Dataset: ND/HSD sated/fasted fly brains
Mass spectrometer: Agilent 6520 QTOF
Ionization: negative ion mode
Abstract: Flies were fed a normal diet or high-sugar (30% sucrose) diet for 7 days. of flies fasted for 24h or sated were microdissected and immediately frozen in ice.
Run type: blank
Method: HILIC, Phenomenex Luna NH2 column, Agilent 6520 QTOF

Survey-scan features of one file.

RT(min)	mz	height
15.74	235.920	5.9e2
15.77	193.056	5.7e2
15.79	194.937	8.8e2
15.79	156.985	5.2e2
15.81	311.903	1.0e3
15.81	983.993	9.0e2
15.81	253.017	5.9e2
15.82	272.878	5.6e2
15.84	430.835	6.2e2
15.86	474.843	7.2e2
15.86	444.860	6.3e2
15.86	967.993	6.3e2
15.86	412.821	5.7e2
15.89	212.914	7.5e2
15.92	430.837	7.2e2
15.92	398.861	5.4e2
15.92	193.052	5.1e2
15.94	290.908	6.4e2
15.94	270.930	6.3e2
15.94	440.872	6.2e2
15.96	176.045	9.3e2
15.96	337.897	9.2e2
15.96	395.862	6.4e2
15.96	209.934	6.2e2
15.96	414.869	6.2e2
15.96	283.266	5.6e2
15.97	194.937	8.4e2
15.97	968.001	8.3e2
15.97	150.937	7.6e2
15.97	220.890	6.0e2
15.99	220.886	7.8e2
15.99	192.953	6.0e2
16.01	150.941	7.5e2
16.02	274.882	1.2e3
16.04	208.068	5.8e2
16.04	540.054	5.5e2
16.06	270.888	1.1e3
16.06	1031.979	5.3e2
16.09	289.908	7.8e2
16.09	248.872	7.6e2
16.11	312.900	1.2e3
16.11	444.863	7.8e2
16.11	171.141	6.0e2
16.12	313.927	6.2e2
16.14	268.899	7.4e2
16.16	192.955	5.3e2
16.19	141.016	7.5e2
16.21	138.940	9.0e2
16.21	174.060	5.5e2
16.21	475.836	5.4e2
16.21	217.002	5.3e2
16.22	209.933	5.2e2
16.24	325.017	7.1e2
16.24	253.020	5.3e2
16.26	143.108	9.5e2
16.26	365.888	8.5e2
16.26	248.868	6.4e2
16.26	199.171	5.9e2
16.26	534.805	5.1e2
16.27	371.866	7.2e2
16.27	186.974	5.8e2
16.27	208.068	5.5e2
16.29	247.045	6.9e2
16.31	290.909	6.6e2
16.32	312.902	9.7e2
16.32	430.831	7.8e2
16.32	706.995	5.2e2
16.36	414.873	6.5e2
16.36	259.920	5.4e2
16.37	353.856	5.1e2
16.39	325.021	6.8e2
16.39	260.918	5.9e2
16.41	150.938	8.8e2
16.41	194.935	8.5e2
16.41	141.017	7.4e2
16.42	290.904	6.5e2
16.42	235.181	6.0e2
16.42	165.023	5.7e2
16.42	198.905	5.4e2
16.42	235.923	5.1e2
16.44	430.838	7.2e2
16.47	534.809	6.5e2
16.47	456.834	5.5e2
16.49	138.943	7.0e2
16.49	186.974	6.7e2
16.49	368.882	5.3e2
16.51	311.905	1.0e3
16.51	354.855	6.1e2
16.51	372.867	5.2e2
16.52	150.941	9.2e2
16.54	490.801	7.0e2
16.56	444.864	6.7e2
16.57	371.868	8.3e2
16.57	289.909	6.9e2
16.59	188.904	9.2e2
16.59	253.018	6.6e2
16.61	283.262	7.9e2
16.61	807.988	7.0e2
16.62	212.913	7.3e2
16.64	338.897	8.4e2
16.67	194.932	8.6e2
16.69	283.264	7.8e2
16.71	290.907	7.7e2
16.71	171.137	7.3e2
16.74	150.937	9.6e2
16.74	395.863	7.1e2
16.77	198.956	6.2e2
16.77	115.076	5.7e2
16.77	235.922	5.3e2
16.79	442.867	1.2e3
16.79	444.860	6.9e2
16.79	518.847	6.7e2
16.79	372.864	6.0e2
16.79	325.017	5.9e2
16.81	440.872	8.1e2
16.82	956.971	1.1e3
16.82	338.894	1.0e3
16.82	1031.984	6.5e2
16.82	807.989	5.8e2
16.82	171.140	5.8e2
16.82	881.027	5.3e2
16.84	116.960	9.4e2
16.84	220.886	5.7e2
16.86	196.906	1.1e3
16.86	372.869	6.3e2
16.92	121.029	8.0e2
16.92	208.069	6.1e2
16.94	338.898	1.1e3
16.96	188.904	7.9e2
16.97	268.900	7.4e2
16.97	283.267	5.6e2
16.99	188.901	5.9e2
17.02	289.908	1.0e3
17.02	283.263	8.7e2
17.02	325.012	6.3e2
17.02	285.098	5.8e2
17.07	365.886	1.1e3
17.07	235.922	5.2e2
17.09	444.865	6.2e2
17.09	199.172	5.7e2
17.09	173.077	5.7e2
17.11	442.864	1.2e3
17.11	152.933	5.6e2
17.12	353.859	5.3e2
17.12	198.954	5.1e2
17.14	430.838	7.7e2
17.14	94.981	5.7e2
17.14	249.025	5.3e2
17.16	194.937	1.1e3
17.16	209.933	7.9e2
17.16	248.870	5.3e2
17.19	983.997	9.8e2
17.21	248.971	1.1e3
17.22	372.864	5.6e2
17.26	440.875	9.1e2
17.31	137.936	6.3e2
17.32	476.842	9.0e2
17.34	194.903	6.3e2
17.34	706.991	5.1e2
17.36	233.059	6.3e2
17.36	272.881	6.0e2
17.37	311.902	1.1e3
17.37	318.883	5.9e2
17.39	268.899	7.3e2
17.39	458.826	5.6e2
17.39	416.265	5.1e2
17.41	290.909	7.7e2
17.42	255.230	1.0e3
17.42	958.974	5.1e2
17.44	248.972	1.1e3
17.44	138.937	6.3e2
17.44	186.975	5.4e2
17.46	121.030	8.8e2
17.49	353.858	7.0e2
17.49	152.931	6.3e2
17.49	594.775	5.5e2
17.51	430.834	1.1e3
17.51	338.892	1.1e3
17.51	194.935	1.0e3
17.51	473.844	1.0e3
17.52	270.883	1.1e3
17.52	1030.013	1.1e3
17.52	259.920	7.8e2
17.52	270.934	7.0e2
17.52	198.952	6.7e2
17.52	171.137	6.6e2
17.52	372.864	6.2e2
17.54	150.937	1.0e3
17.54	579.811	5.9e2
17.54	444.862	5.6e2
17.56	365.889	8.8e2
17.56	536.802	5.6e2
17.59	442.867	1.0e3
17.59	311.905	9.4e2
17.61	535.807	9.4e2
17.61	194.904	5.7e2
17.62	283.265	6.7e2
17.62	174.059	5.8e2
17.67	435.082	5.3e2
17.69	209.936	7.4e2
17.69	330.907	5.4e2
17.72	967.994	6.3e2
17.74	194.939	6.7e2
17.76	259.922	8.4e2
17.76	152.933	5.3e2
17.76	198.953	5.2e2
17.77	520.845	5.6e2
17.79	186.977	6.2e2
17.79	138.937	5.2e2
17.81	289.908	9.3e2
17.82	455.838	6.4e2
17.82	1031.981	5.6e2
17.86	270.938	6.3e2
17.86	268.901	5.1e2
17.87	371.869	8.3e2
17.87	372.869	7.3e2
17.87	208.066	5.8e2
17.87	94.980	5.7e2
17.89	257.925	9.1e2
17.89	579.819	6.9e2
17.89	330.908	5.3e2
17.91	354.857	6.7e2
17.91	120.039	5.2e2
17.92	656.785	5.6e2
17.97	257.924	1.1e3
17.97	380.905	7.7e2
17.99	372.866	8.3e2
17.99	630.793	6.0e2
17.99	289.913	6.0e2
17.99	212.921	5.6e2
18.01	579.811	7.2e2
18.01	211.930	5.5e2
18.02	198.953	5.9e2
18.02	595.776	5.7e2
18.04	500.835	9.1e2
18.04	439.874	6.7e2
18.06	435.084	8.3e2
18.09	194.939	1.0e3
18.09	457.831	1.0e3
18.09	248.974	9.2e2
18.11	198.957	5.4e2
18.12	143.107	6.9e2
18.12	439.878	5.9e2
18.12	233.060	5.9e2
18.16	441.876	6.7e2
18.16	177.041	5.3e2
18.19	413.873	5.9e2
18.19	235.924	5.5e2
18.21	150.939	5.8e2
18.24	260.920	6.8e2
18.24	247.047	5.3e2
18.26	596.787	6.3e2
18.27	596.807	5.8e2
18.27	314.900	5.7e2
18.31	194.904	5.8e2
18.31	441.869	5.8e2
18.32	150.939	6.7e2
18.36	656.793	9.3e2
18.36	435.085	7.0e2
18.36	209.933	6.9e2
18.36	595.788	6.3e2
18.37	639.778	5.5e2
18.41	580.817	6.3e2
18.42	115.077	5.2e2
18.44	270.881	6.7e2
18.46	289.910	7.7e2
18.49	435.080	7.7e2
18.49	431.835	6.2e2
18.49	682.788	5.2e2
18.52	595.777	9.3e2
18.52	365.888	6.5e2
18.56	637.786	5.8e2
18.57	132.933	1.2e3
18.57	208.069	9.2e2
18.57	416.269	6.4e2
18.57	115.077	5.5e2
18.59	198.957	6.2e2
18.61	318.887	1.1e3
18.61	290.907	7.1e2
18.61	353.855	6.7e2
18.61	173.077	5.8e2
18.61	593.773	5.6e2
18.62	268.902	5.4e2
18.62	174.057	5.4e2
18.64	655.794	6.0e2
18.66	318.891	8.8e2
18.66	807.994	8.0e2
18.66	141.017	6.7e2
18.66	235.922	6.5e2
18.66	881.026	5.2e2
18.67	442.867	9.7e2
18.67	431.830	7.2e2
18.67	372.870	7.1e2
18.71	413.825	9.0e2
18.71	630.784	6.9e2
18.71	339.897	5.7e2
18.71	804.757	5.7e2
18.72	442.870	9.7e2
18.72	672.753	8.7e2
18.72	550.769	7.7e2
18.76	520.844	1.2e3
18.76	596.797	9.0e2
18.76	399.864	8.2e2
18.76	655.784	7.5e2
18.76	613.786	7.3e2
18.77	553.817	1.1e3
18.77	554.815	9.3e2
18.77	734.766	7.6e2
18.77	690.760	6.9e2
18.77	716.758	6.8e2
18.77	516.800	6.7e2
18.79	630.795	1.0e3
18.79	314.907	9.0e2
18.79	812.749	5.7e2
18.79	199.170	5.2e2
18.81	372.866	9.5e2
18.81	658.792	8.2e2
18.81	431.834	7.3e2
18.81	431.227	6.3e2
18.81	314.056	5.9e2
18.81	516.793	5.8e2
18.82	622.823	7.5e2
18.82	283.264	7.3e2
18.82	285.047	7.2e2
18.82	640.783	7.2e2
18.82	580.968	6.7e2
18.82	614.782	6.5e2
18.82	659.064	5.7e2
18.82	700.795	5.6e2
18.82	203.103	5.2e2
18.84	247.091	1.2e3
18.84	366.986	1.0e3
18.84	150.938	9.8e2
18.84	333.024	8.9e2
18.84	560.806	8.5e2
18.84	283.025	8.3e2
18.84	273.075	8.0e2
18.84	239.036	6.8e2
18.84	250.993	6.0e2
18.84	593.780	5.6e2
18.86	259.021	1.1e3
18.86	657.792	9.4e2
18.86	760.766	9.4e2
18.86	353.857	9.3e2
18.86	152.930	9.0e2
18.86	501.840	8.6e2
18.86	159.114	7.8e2
18.86	637.784	7.2e2
18.86	648.808	6.3e2
18.86	683.791	5.5e2
18.87	313.054	1.1e3
18.87	639.782	1.1e3
18.87	554.819	9.7e2
18.87	502.839	9.4e2
18.87	195.033	5.8e2
18.89	595.784	9.3e2
18.89	365.992	7.3e2
18.89	285.103	6.6e2
18.89	313.907	6.5e2
18.91	520.847	1.1e3
18.91	596.813	1.0e3
18.91	339.898	8.1e2
18.91	358.878	6.7e2
18.91	538.804	5.4e2
18.94	354.855	1.0e3
18.96	192.904	8.6e2
18.96	708.773	6.6e2
18.96	379.908	6.6e2
18.97	983.998	1.1e3
18.97	150.935	1.1e3
18.97	380.906	1.0e3
18.97	435.082	9.5e2
18.97	177.038	7.2e2
18.97	1031.979	6.3e2
18.99	186.974	1.1e3
19.01	176.045	1.2e3
19.01	399.862	9.9e2
19.01	253.020	5.7e2
19.02	441.873	9.6e2
19.02	366.892	8.3e2
19.02	354.852	7.9e2
19.02	658.788	7.3e2
19.02	491.801	6.1e2
19.04	516.799	7.7e2
19.04	432.833	6.2e2
19.04	289.905	5.6e2
19.04	313.901	5.5e2
19.04	726.786	5.2e2
19.06	596.803	8.5e2
19.06	350.857	5.8e2
19.07	138.938	8.9e2
19.07	59.015	7.7e2
19.07	141.016	7.4e2
19.07	1062.022	6.9e2
19.07	706.990	5.8e2
19.09	187.098	5.8e2
19.14	137.936	9.2e2
19.14	462.940	8.4e2
19.14	137.027	7.0e2
19.14	115.076	6.6e2
